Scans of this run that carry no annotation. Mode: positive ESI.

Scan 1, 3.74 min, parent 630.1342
303.0565 (10)
324.0261 (12)
325.0346 (28)
331.1003 (100)
340.9975 (8)

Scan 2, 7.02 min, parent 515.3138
86.0978 (3)
104.1086 (36)
146.9825 (26)
184.0738 (4)
216.9785 (3)
313.2750 (25)
314.2783 (6)
415.2274 (3)
459.2497 (100)
460.2531 (17)
515.3082 (3)

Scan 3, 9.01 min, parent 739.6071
123.1183 (2)
164.0101 (3)
184.0743 (41)
263.2377 (2)
306.2802 (71)
307.2848 (13)
337.2750 (27)
338.2777 (6)
381.2992 (100)
382.3025 (23)
383.3045 (3)
597.4930 (3)
599.5026 (17)
600.5026 (8)
601.5247 (4)
603.5288 (5)
736.6107 (4)
737.5939 (3)

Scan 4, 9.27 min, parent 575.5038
81.0722 (12)
85.1020 (10)
93.0700 (5)
95.0883 (15)
109.0990 (12)
121.1027 (5)
123.1188 (10)
149.1314 (5)
151.1497 (6)
175.1513 (5)
239.2385 (10)
245.2255 (5)
263.2413 (10)
478.3356 (6)
573.4317 (15)
573.5013 (6)
575.5038 (100)

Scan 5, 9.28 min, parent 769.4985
95.0852 (1)
146.9787 (2)
176.9889 (2)
184.0736 (63)
185.0777 (5)
195.0037 (100)
196.0074 (3)
197.0076 (2)
489.2625 (2)
575.5020 (17)
576.5071 (9)
577.5136 (2)
597.4893 (8)
598.4885 (6)
615.4971 (1)
625.5181 (2)
721.4728 (2)
769.4977 (24)

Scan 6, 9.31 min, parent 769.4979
146.9821 (2)
176.9939 (2)
184.0746 (72)
185.0768 (5)
195.0038 (100)
196.0044 (4)
337.2715 (2)
575.5020 (22)
576.5063 (8)
577.5154 (3)
597.4873 (10)
598.4834 (5)
625.5204 (2)
626.5197 (2)
629.5124 (2)
758.5712 (2)
766.5317 (2)
769.4991 (25)

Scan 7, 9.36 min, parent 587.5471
558.0189 (6)
585.4092 (12)
587.5485 (100)

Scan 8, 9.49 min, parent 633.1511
223.0638 (12)
224.0658 (5)
225.0616 (6)
226.0501 (4)
285.0063 (4)
286.0114 (3)
287.0046 (3)
299.0633 (10)
300.0658 (4)
301.0536 (4)
355.0713 (12)
356.0738 (11)
357.0687 (20)
358.0676 (6)
361.0307 (6)
373.0927 (4)
431.0914 (3)
633.1508 (100)

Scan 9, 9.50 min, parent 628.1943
167.0568 (7)
223.0654 (49)
224.0650 (10)
225.0440 (29)
281.0517 (14)
285.0107 (28)
286.0099 (9)
297.0841 (8)
299.0623 (43)
300.0627 (14)
301.0600 (12)
341.0200 (8)
355.0712 (100)
356.0727 (35)
357.0663 (12)
359.0283 (26)
371.1024 (19)
429.0948 (8)

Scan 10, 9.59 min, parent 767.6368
123.1182 (4)
164.0097 (5)
176.9927 (2)
184.0745 (26)
195.0033 (100)
196.0090 (3)
239.2402 (3)
263.2340 (3)
395.3134 (17)
396.3182 (4)
575.5055 (38)
576.5079 (16)
597.4882 (11)
598.4868 (6)
615.4911 (3)
629.5514 (12)
630.5612 (3)
723.4960 (3)

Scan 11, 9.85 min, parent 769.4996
95.0865 (2)
164.0087 (3)
176.9926 (2)
184.0742 (32)
195.0037 (100)
196.0097 (4)
317.2530 (4)
373.2711 (2)
575.5031 (22)
576.5077 (7)
577.5140 (4)
597.4869 (8)
598.4966 (5)
599.5030 (2)
629.5443 (17)
630.5525 (7)
767.4666 (4)
769.5000 (25)

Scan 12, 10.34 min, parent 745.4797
148.9985 (100)
184.0753 (20)
263.2379 (11)
467.2561 (13)
573.4882 (9)
575.5043 (38)
576.5074 (10)
577.5202 (12)
597.4890 (18)
598.4913 (10)
599.5029 (23)
600.5067 (10)
603.5344 (32)
604.5366 (13)
619.4693 (58)
620.4740 (23)
621.4853 (29)
745.4786 (73)

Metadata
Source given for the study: food metagenome
MS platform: maXis
Extract: ethanol
Method: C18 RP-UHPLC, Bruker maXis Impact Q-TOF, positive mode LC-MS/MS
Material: food and beverage
Dataset: Global Foodomics dataset 3500
